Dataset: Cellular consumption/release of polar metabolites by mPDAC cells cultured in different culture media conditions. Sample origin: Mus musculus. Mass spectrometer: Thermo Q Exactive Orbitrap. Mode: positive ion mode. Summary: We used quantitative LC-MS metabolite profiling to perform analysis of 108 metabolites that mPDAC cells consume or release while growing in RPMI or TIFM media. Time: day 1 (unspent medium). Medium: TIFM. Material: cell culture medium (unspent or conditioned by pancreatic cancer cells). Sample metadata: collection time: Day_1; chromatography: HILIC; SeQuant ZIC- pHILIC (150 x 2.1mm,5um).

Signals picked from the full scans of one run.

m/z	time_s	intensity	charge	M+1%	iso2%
189.088	443	6.8e6	1	6	-
211.070	443	3.0e6	1	7	-
139.051	448	7.8e6	1	6	-
190.108	448	5.7e6	-	-	-
157.074	448	1.0e6	-	-	-
163.081	452	2.6e6	-	-	-
130.087	455	4.0e7	1	6	-
261.091	455	1.0e6	1	13	4
265.159	456	6.9e6	-	-	-
263.153	456	1.2e6	-	-	-
171.113	458	7.4e6	-	-	-
72.081	459	5.9e6	-	-	-
136.107	459	1.5e6	-	-	-
118.087	462	1.4e8	1	0	-
119.090	462	7.7e6	1	2	-
123.103	462	5.0e6	-	-	-
159.113	462	2.7e6	1	9	-
251.119	464	4.7e6	-	-	-
121.088	470	1.1e7	-	-	-
116.071	472	7.8e7	-	-	-
74.079	474	1.8e6	-	-	-
121.088	478	2.7e8	1	0	-
183.116	478	9.7e6	-	-	-
116.066	478	2.5e6	-	-	-
117.068	478	1.4e6	-	-	-
70.065	479	9.9e6	1	5	-
116.071	482	5.4e8	1	6	-
121.088	482	2.9e8	1	0	-
74.079	482	4.3e6	-	-	-
157.098	482	4.2e6	1	9	-
236.151	482	3.9e6	1	6	-
327.159	482	1.4e6	1	17	-
120.084	483	8.7e6	-	-	-
231.135	483	4.5e6	1	12	-
162.114	483	2.1e6	-	-	-
122.082	484	1.4e7	1	4	-
116.075	484	5.6e6	1	8	36
116.065	484	1.5e6	-	-	-
116.060	484	1.4e6	-	-	-
198.090	484	1.1e6	-	-	-
116.084	484	1.1e6	-	-	-
438.228	486	1.3e6	-	-	-
189.124	487	5.1e6	1	8	-
197.151	487	1.3e6	-	-	-
158.093	489	1.8e6	-	-	-
344.151	490	4.7e6	-	-	-
510.218	490	2.2e6	1	3	-
339.195	490	2.0e6	-	-	-
155.093	490	1.3e6	-	-	-
212.096	491	3.3e7	1	7	-
345.146	491	2.2e7	1	1	2
340.191	491	9.0e6	1	2	-
323.164	491	2.9e6	-	-	-
194.085	491	1.6e6	-	-	-
175.120	491	1.3e6	-	-	-
509.222	491	1.2e6	-	-	-
361.120	491	1.1e6	-	-	-
504.239	491	1.0e6	-	-	-
179.072	491	1.0e6	-	-	-
180.075	492	3.7e7	-	-	-
105.043	492	3.0e6	1	5	-
191.112	492	1.1e6	-	-	-
182.082	493	3.8e7	1	10	-
234.078	493	3.9e6	1	7	5
221.102	493	2.2e6	-	-	-
70.065	493	1.9e6	-	-	-
279.094	493	1.6e6	-	-	-
136.076	494	4.2e6	-	-	-
165.055	494	3.6e6	1	12	-
214.092	494	1.5e6	1	8	-
104.071	496	1.6e7	-	-	-
284.049	497	2.0e6	-	-	-
162.103	503	1.4e6	-	-	-
162.105	504	3.9e6	-	-	-
162.126	505	1.1e6	-	-	-
162.106	506	7.4e6	-	-	-
162.113	509	1.1e9	1	8	1
163.110	509	3.2e6	-	-	-
162.119	511	6.0e6	-	-	-
162.093	511	2.1e6	-	-	-
162.131	511	2.0e6	-	-	-
144.102	513	6.3e6	-	-	-
83.061	515	1.6e6	-	-	-
399.177	516	1.0e6	-	-	-
194.118	518	1.5e6	-	-	-
385.130	518	1.4e6	-	-	-
104.071	519	1.9e7	-	-	-
171.071	521	1.9e7	-	-	-
104.071	522	1.8e7	-	-	-
166.054	522	9.1e6	1	5	4
108.084	523	1.4e6	-	-	-
106.087	527	2.4e6	1	5	-
235.121	529	1.7e6	-	-	-
104.071	530	1.8e7	-	-	-
90.055	539	3.7e6	1	3	-
258.111	543	3.6e6	-	-	-
713.068	548	1.4e6	1	10	82
711.071	548	1.2e6	1	11	-
180.108	554	3.0e6	-	-	-
148.118	555	2.3e7	-	-	-
137.083	555	1.8e7	-	-	-
130.108	555	4.1e6	-	-	-
121.069	555	2.3e6	-	-	-
203.053	555	1.2e6	-	-	-
131.092	556	9.9e5	-	-	-
104.071	558	8.9e6	-	-	-
83.061	558	1.4e6	-	-	-
124.079	560	6.8e6	-	-	-
74.060	560	2.0e6	-	-	-
120.066	561	9.7e7	1	4	20
102.055	561	3.3e6	-	-	-
110.072	561	2.4e6	-	-	-
161.094	561	2.2e6	-	-	-
157.075	561	1.8e6	-	-	-
156.077	562	2.3e8	1	6	-
162.097	562	6.7e7	-	-	-
124.071	562	6.1e6	-	-	-
90.055	562	3.9e6	-	-	-
115.088	562	1.7e6	-	-	-
88.076	562	1.4e6	-	-	-
198.098	562	1.4e6	-	-	-
336.088	564	2.6e6	-	-	-
178.059	564	1.9e6	-	-	-
124.087	564	9.9e5	-	-	-
86.097	566	2.1e6	-	-	-
132.103	566	1.6e6	-	-	-
258.111	567	2.4e8	1	9	-
266.138	567	1.0e7	-	-	-
165.626	567	1.1e6	-	-	-
284.107	568	4.4e6	-	-	-
424.029	568	2.7e6	-	-	-
335.033	568	1.6e6	-	-	-
94.340	568	1.0e6	-	-	-
132.072	569	4.8e7	-	-	-
132.068	569	1.3e7	-	-	-
132.087	569	9.8e6	-	-	-
132.088	569	7.7e6	-	-	-
553.848	569	2.9e6	-	-	-
256.782	569	1.8e6	-	-	-
205.904	569	1.8e6	-	-	-
192.273	569	1.5e6	-	-	-
566.676	569	1.3e6	-	-	-
98.002	569	1.3e6	-	-	-
98.823	569	1.2e6	-	-	-
90.043	569	1.0e6	-	-	-
411.559	569	1.0e6	-	-	-
86.032	569	1.0e6	-	-	-
132.070	571	1.8e7	-	-	-
132.066	571	8.8e6	-	-	-
362.085	571	4.2e6	-	-	-
294.448	571	2.2e6	-	-	-
865.324	571	1.9e6	-	-	-
523.454	571	1.6e6	-	-	-
384.582	571	1.5e6	-	-	-
469.809	571	1.4e6	-	-	-
159.495	571	1.4e6	-	-	-
109.809	571	1.3e6	-	-	-
79.115	571	1.3e6	-	-	-
94.785	571	1.2e6	-	-	-
102.889	571	1.2e6	-	-	-
211.765	571	1.2e6	-	-	-
133.074	572	7.3e7	-	-	-
280.093	572	5.3e6	-	-	-
72.056	572	4.7e6	-	-	-
638.015	572	3.6e6	-	-	-
662.516	572	2.2e6	-	-	-
250.890	572	1.9e6	-	-	-
128.710	572	1.8e6	-	-	-
159.441	572	1.6e6	-	-	-
446.160	572	1.5e6	-	-	-
395.816	572	1.5e6	-	-	-
109.254	572	1.3e6	-	-	-
92.482	572	1.3e6	-	-	-
85.212	572	1.3e6	-	-	-
485.008	572	1.2e6	-	-	-
89.217	572	1.2e6	-	-	-
99.431	572	1.1e6	-	-	-
74.227	572	1.1e6	-	-	-
132.077	573	7.0e9	1	0	-
389.180	573	4.5e6	-	-	-
159.501	573	4.2e6	-	-	-
221.040	573	1.8e6	-	-	-
586.857	573	1.7e6	-	-	-
541.361	573	1.6e6	-	-	-
168.776	573	1.6e6	-	-	-
108.151	573	1.6e6	-	-	-
119.963	573	1.5e6	-	-	-
506.439	573	1.4e6	-	-	-
197.556	573	1.4e6	-	-	-
119.329	573	1.4e6	-	-	-
237.907	573	1.4e6	-	-	-
115.618	573	1.4e6	-	-	-
92.483	573	1.3e6	-	-	-
158.611	573	1.3e6	-	-	-
173.116	573	1.3e6	-	-	-
93.455	573	1.3e6	-	-	-
71.804	573	1.2e6	-	-	-
85.261	573	1.2e6	-	-	-
93.019	573	1.2e6	-	-	-
88.810	573	1.1e6	-	-	-
